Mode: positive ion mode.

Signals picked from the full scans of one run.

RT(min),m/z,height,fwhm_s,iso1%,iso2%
16.81,664.680,3.0e1,11,49,80
16.81,688.669,2.9e1,15,-,-
16.81,355.282,2.7e1,8,-,-
16.81,651.673,2.3e1,3,-,-
16.81,647.628,2.1e1,6,-,-
16.81,457.319,1.5e1,4,-,-
16.81,741.871,1.2e1,4,-,-
16.81,573.403,9.1e0,4,-,-
16.82,620.615,5.1e1,17,50,-
16.82,582.598,4.4e1,5,-,-
16.82,570.596,1.8e1,5,-,-
16.82,679.684,1.3e1,7,-,-
16.82,243.122,1.1e1,7,-,-
16.83,569.586,2.2e1,5,-,-
16.83,686.647,2.1e1,4,-,-
16.83,624.195,1.8e1,4,-,-
16.83,577.546,1.8e1,3,-,-
16.83,498.896,1.6e1,7,-,-
16.83,136.024,1.3e1,4,-,-
16.83,526.421,9.2e0,6,-,-
16.84,604.581,4.4e1,23,-,-
16.84,644.623,2.9e1,6,-,-
16.84,508.489,1.9e1,5,-,-
16.84,670.643,1.8e1,2,-,-
16.84,601.547,1.5e1,10,-,-
16.84,533.485,1.4e1,4,-,-
16.85,562.534,3.8e1,7,-,-
16.85,534.502,3.0e1,5,-,-
16.85,635.623,2.5e1,4,-,-
16.85,556.569,2.2e1,7,-,-
16.85,509.482,1.4e1,6,-,-
16.85,436.343,1.3e1,5,-,-
16.85,575.555,1.1e1,4,-,-
16.85,638.659,3.2e1,3,-,-
16.85,614.564,2.7e1,8,-,-
16.85,522.502,2.7e1,6,-,-
16.85,579.563,2.5e1,4,-,-
16.85,645.610,2.3e1,3,-,-
16.85,633.619,2.3e1,5,-,-
16.85,617.589,1.9e1,4,-,-
16.85,700.679,1.6e1,8,-,-
16.85,197.979,1.4e1,5,-,-
16.85,157.087,1.0e1,3,-,-
16.86,524.517,3.5e1,27,-,-
16.86,532.489,1.9e1,6,-,-
16.86,555.561,1.9e1,5,-,-
16.86,541.546,1.2e1,12,-,-
16.86,927.224,1.2e1,3,-,-
16.87,510.494,2.4e1,4,-,-
16.87,821.547,2.1e1,7,-,-
16.87,539.544,1.9e1,4,-,-
16.87,103.958,1.8e1,10,-,-
16.87,301.151,1.8e1,6,-,-
16.87,545.476,1.8e1,6,-,-
16.87,765.501,1.7e1,7,-,-
16.87,567.363,1.2e1,3,-,-
16.87,1021.649,1.0e1,5,-,-
16.88,427.289,4.3e1,5,-,-
16.88,624.643,3.5e1,8,-,-
16.88,630.591,3.4e1,5,-,-
16.88,560.520,2.6e1,7,-,-
16.88,714.702,1.6e1,5,-,-
16.89,273.171,4.1e1,7,-,-
16.89,141.964,2.2e1,11,-,-
16.89,642.586,2.1e1,6,-,-
16.89,338.348,2.0e1,7,-,-
16.89,542.543,1.8e1,5,-,-
16.89,523.507,1.8e1,8,-,-
16.89,684.637,1.8e1,5,-,-
16.89,124.087,1.5e1,6,-,-
16.89,717.717,1.3e1,5,-,-
16.89,712.675,1.0e1,5,-,-
16.90,596.611,4.5e1,28,-,-
16.90,414.267,4.0e1,3,-,-
16.90,650.664,3.9e1,6,-,-
16.90,441.314,3.8e1,4,-,-
16.90,658.618,3.1e1,8,-,-
16.90,484.494,1.8e1,7,-,-
16.90,689.679,1.6e1,6,-,-
16.90,557.096,1.6e1,5,-,-
16.90,421.329,1.4e1,3,-,-
16.90,508.939,1.4e1,4,-,-
16.90,638.655,4.3e1,7,-,-
16.90,581.586,3.0e1,6,-,-
16.90,401.938,2.1e1,3,-,-
16.90,677.674,1.5e1,6,-,-
16.90,765.486,1.4e1,3,-,-
16.90,570.598,1.4e1,7,-,-
16.90,671.632,1.0e1,4,-,-
16.90,519.132,9.1e0,6,-,-
16.91,576.547,4.6e1,19,-,-
16.91,664.670,2.9e1,2,-,-
16.91,146.981,2.8e1,8,-,-
16.91,621.621,2.6e1,7,-,-
16.91,647.645,1.8e1,6,-,-
16.91,514.538,1.7e1,6,-,-
16.91,718.715,1.6e1,6,-,-
16.91,734.776,1.6e1,6,-,-
16.91,559.369,1.5e1,6,-,-
16.91,657.609,1.1e1,5,-,-
